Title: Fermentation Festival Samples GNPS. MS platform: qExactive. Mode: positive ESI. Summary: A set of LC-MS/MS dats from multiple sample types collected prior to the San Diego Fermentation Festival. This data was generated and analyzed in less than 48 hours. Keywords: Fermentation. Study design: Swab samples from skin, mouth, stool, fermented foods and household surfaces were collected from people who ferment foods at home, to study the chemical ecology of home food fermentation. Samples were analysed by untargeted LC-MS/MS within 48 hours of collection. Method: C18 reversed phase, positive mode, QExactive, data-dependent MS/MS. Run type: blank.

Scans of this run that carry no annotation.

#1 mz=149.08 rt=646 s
105.034:264 107.060:143 108.056:154 108.068:180 121.028:219 122.071:609 131.049:52 132.056:48 140.082:169 149.082:999

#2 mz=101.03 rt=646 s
101.035:889 101.071:999 101.108:222

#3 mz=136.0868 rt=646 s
109.011:15 109.076:282 119.061:97 121.089:11 136.087:999

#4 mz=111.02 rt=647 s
110.072:52 111.055:12 111.068:17 111.092:999

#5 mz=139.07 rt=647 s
111.092:148 112.087:118 113.964:135 115.964:126 116.972:347 121.028:288 121.077:90 121.101:279 122.071:999 122.080:235

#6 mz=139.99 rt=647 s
111.092:32 116.972:999 122.071:303 123.055:39 123.092:101 126.967:11 139.988:30

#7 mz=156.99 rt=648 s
111.075:46 111.092:27 115.964:999 133.974:203 140.118:23

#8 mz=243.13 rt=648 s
114.957:155 161.082:202 175.099:115 178.960:558 196.971:118 199.873:107 202.108:999 203.116:126 220.119:193 226.080:125

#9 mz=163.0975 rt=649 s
105.034:122 110.071:33 121.075:57 122.071:313 123.079:180 136.087:169 140.082:38 145.065:29 146.071:45 163.098:999

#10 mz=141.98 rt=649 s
100.051:999 100.087:166 100.957:97 101.071:48 112.087:16 113.964:159 118.967:766 125.071:15 125.107:73 131.974:44

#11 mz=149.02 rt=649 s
105.034:183 107.061:94 108.056:91 108.068:93 121.028:161 121.101:35 122.071:411 131.049:34 140.082:111 149.023:999

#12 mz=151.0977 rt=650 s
107.061:21 107.086:59 109.065:13 109.076:79 110.072:478 111.079:727 124.087:141 133.102:11 134.071:111 151.098:999
